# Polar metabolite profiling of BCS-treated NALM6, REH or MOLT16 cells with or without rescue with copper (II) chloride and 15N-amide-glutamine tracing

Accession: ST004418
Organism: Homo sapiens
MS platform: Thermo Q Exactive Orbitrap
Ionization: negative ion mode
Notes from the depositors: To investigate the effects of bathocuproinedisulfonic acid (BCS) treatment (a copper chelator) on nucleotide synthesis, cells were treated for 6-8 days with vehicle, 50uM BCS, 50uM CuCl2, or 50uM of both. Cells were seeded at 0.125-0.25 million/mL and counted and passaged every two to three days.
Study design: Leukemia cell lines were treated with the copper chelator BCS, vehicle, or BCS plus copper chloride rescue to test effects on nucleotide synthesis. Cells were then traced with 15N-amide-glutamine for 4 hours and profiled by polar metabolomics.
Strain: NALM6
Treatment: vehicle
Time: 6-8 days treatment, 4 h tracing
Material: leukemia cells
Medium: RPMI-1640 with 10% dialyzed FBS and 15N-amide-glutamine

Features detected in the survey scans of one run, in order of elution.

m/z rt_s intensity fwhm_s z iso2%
420.034 108 3.3e5 20 - -
447.136 108 3.3e5 16 1 -
94.115 108 3.3e5 7 - -
168.967 108 3.0e5 17 - -
365.990 108 2.8e5 15 - -
422.767 108 2.8e5 7 - -
427.000 108 2.7e5 6 - -
253.218 108 2.7e5 9 - -
279.160 108 2.6e5 12 1 -
336.022 108 2.6e5 19 - -
105.752 108 2.4e5 22 - -
410.979 108 2.2e5 16 - -
738.509 108 2.1e5 23 - -
94.754 108 2.1e5 20 - -
257.990 108 2.0e5 15 - -
366.982 108 2.0e5 19 - -
423.234 108 2.0e5 7 - -
289.981 108 1.9e5 15 - -
506.979 108 1.5e5 21 - -
815.030 108 1.4e5 6 - -
878.973 108 1.3e5 7 - -
826.562 108 1.3e5 48 - -
268.984 108 1.3e5 5 - -
673.481 108 1.3e5 6 - -
379.753 108 1.3e5 4 - -
182.029 108 1.2e5 15 - -
289.024 108 1.2e5 7 - -
260.993 110 5.5e5 20 - -
336.328 110 2.2e6 20 1 -
374.246 110 1.6e6 16 1 4
846.588 110 1.2e6 68 - -
821.576 110 9.2e5 68 - -
227.203 110 7.7e5 13 1 -
870.588 110 5.4e5 59 1 -
122.993 110 2.5e5 28 - -
185.970 110 2.2e5 35 - -
239.130 110 2.0e5 16 - -
241.073 110 1.5e5 12 - -
135.988 110 1.4e5 17 - -
318.998 110 1.4e5 20 - -
806.557 110 1.3e5 51 - -
334.002 110 1.3e5 16 - -
335.018 111 1.9e6 19 - -
425.995 111 1.6e6 19 - -
364.986 111 1.2e6 22 - -
307.990 111 1.1e6 20 - -
378.982 111 6.7e5 20 - -
423.228 111 2.3e5 13 - -
305.019 111 2.2e5 17 - -
290.991 111 2.1e5 9 - -
378.975 111 1.9e5 23 - -
337.013 111 1.7e5 17 - -
363.979 111 1.6e5 17 - -
279.233 111 1.3e5 11 - -
388.062 111 1.2e5 17 - -
309.171 111 1.5e6 14 1 -
228.015 111 1.4e6 19 1 -
793.544 111 4.9e5 44 - -
124.000 111 4.1e5 28 - -
135.031 111 4.0e5 7 - -
848.601 111 3.8e5 86 1 -
179.018 111 2.6e5 15 - -
269.249 111 2.4e5 14 - -
277.181 111 1.8e5 6 - -
383.009 111 1.7e5 16 - -
426.987 111 1.6e5 19 - -
227.017 111 1.5e5 5 - -
316.011 111 1.3e5 17 - -
822.580 113 2.6e5 74 - -
248.582 113 2.2e5 15 - -
228.023 113 2.2e5 11 - -
778.561 113 2.0e5 38 - -
828.577 113 2.0e5 47 - -
743.544 113 1.6e5 53 - -
226.030 113 1.4e5 3 - -
761.547 113 1.4e5 26 - -
249.150 113 1.3e5 11 - -
257.982 114 4.1e5 3 - -
792.541 114 1.0e6 48 - -
408.981 114 7.8e5 20 1 -
844.572 114 5.1e5 32 1 -
393.023 114 3.4e5 22 - -
120.058 114 3.3e5 6 - -
869.577 114 2.6e5 41 - -
806.593 114 2.0e5 74 - -
82.030 114 1.9e5 202 - -
130.043 114 1.8e5 7 - -
148.053 114 1.7e5 7 - -
892.572 114 1.6e5 25 - -
112.989 114 1.5e5 6 - -
776.550 114 1.4e5 12 - -
269.140 114 1.3e5 17 - -
154.986 114 1.2e5 20 - -
248.081 115 6.0e5 19 - -
422.760 115 1.5e5 12 - -
763.562 116 7.0e5 47 1 12
274.003 116 4.0e5 26 - -
794.554 116 3.6e5 81 1 -
819.560 116 3.4e5 48 - -
212.003 116 3.3e5 20 - -
379.205 116 2.2e5 12 - -
482.255 116 2.2e5 23 1 -
350.017 116 1.9e5 14 - -
457.978 116 1.5e5 11 - -
854.593 116 1.4e5 35 - -
171.140 117 7.4e5 25 - -
258.008 117 6.4e5 21 1 -
210.042 117 2.8e5 26 - -
213.079 117 2.0e5 111 - -
226.007 117 1.9e5 9 - -
551.957 117 1.3e5 16 - -
639.900 118 1.8e5 15 1 -
456.975 119 4.0e5 17 - -
503.974 119 1.8e5 11 - -
352.982 119 1.7e5 21 - -
251.484 119 1.7e5 13 - -
379.198 119 1.6e5 7 - -
378.806 119 1.4e5 13 - -
236.485 119 1.3e5 4 - -
132.058 119 1.2e5 23 - -
820.572 120 1.8e6 83 - -
584.358 120 2.6e5 19 - -
185.156 120 2.1e5 37 - -
751.549 120 1.6e5 34 - -
332.976 120 1.3e5 16 - -
379.208 120 1.3e5 4 - -
235.171 120 1.3e5 43 - -
774.543 120 1.2e5 18 - -
349.978 121 2.9e5 18 - -
458.971 121 1.9e5 13 1 -
205.161 122 3.2e5 31 1 -
804.577 122 1.5e5 29 - -
213.187 122 1.4e5 25 - -
154.016 122 1.3e5 22 - -
213.151 122 1.3e5 16 - -
221.083 122 1.2e5 11 - -
157.125 123 2.2e6 28 1 -
498.290 123 1.3e5 19 - -
582.343 123 1.2e5 19 - -
333.092 124 1.5e6 23 1 4
192.050 124 1.9e6 19 - -
289.102 124 4.4e5 21 - -
165.042 124 2.7e5 29 - -
214.010 124 1.2e5 12 - -
423.235 124 1.2e5 4 - -
177.093 126 1.3e5 29 - -
556.327 127 1.6e5 19 - -
242.053 127 1.2e5 15 1 -
212.013 127 3.1e5 16 - -
193.053 127 2.3e5 18 - -
279.045 127 1.7e5 16 - -
591.944 127 1.6e5 12 1 -
201.114 127 1.2e5 21 - -
744.556 129 1.9e5 103 - -
316.041 129 1.3e5 13 - -
143.109 130 1.1e6 29 1 -
391.286 132 9.4e5 17 1 -
226.182 132 3.1e5 31 1 -
185.119 132 1.3e5 40 - -
457.054 133 5.0e5 10 1 9
197.997 133 3.0e5 16 - -
302.061 133 2.6e5 12 - -
393.981 134 1.8e5 16 1 -
346.051 135 4.5e5 17 1 -
295.898 135 2.0e5 10 - -
438.992 135 1.4e5 16 - -
129.094 136 9.6e5 19 1 -
228.161 136 3.6e5 15 1 -
171.104 141 3.9e5 25 - -
129.057 142 1.2e6 6 - -
80.965 142 9.0e5 15 - -
153.024 142 2.4e5 15 - -
213.974 142 1.2e5 12 - -
646.987 143 2.4e6 39 1 15
125.989 144 1.1e6 4 - -
178.985 144 1.9e5 13 - -
168.985 144 1.3e5 53 - -
503.982 145 1.1e6 8 1 8
115.078 145 2.5e6 7 1 -
236.003 145 1.6e6 7 1 4
192.014 145 1.0e6 9 1 -
141.984 145 1.0e6 7 - -
126.997 145 9.1e5 7 - -
277.029 145 8.7e5 7 1 5
279.993 145 6.2e5 7 1 -
197.013 145 5.0e5 6 - -
127.986 145 4.0e5 9 - -
143.981 145 4.0e5 7 - -
703.997 145 3.5e5 10 1 -
157.088 145 2.8e5 27 - -
206.005 145 2.5e5 9 - -
214.146 145 2.5e5 6 - -
213.965 145 2.3e5 7 - -
425.004 145 2.2e5 7 - -
176.037 145 1.8e5 9 - -
179.000 145 1.4e5 13 - -
185.997 145 1.4e5 6 - -
180.997 145 1.3e5 76 - -
183.104 145 1.2e5 21 - -
560.992 146 1.4e5 5 1 -
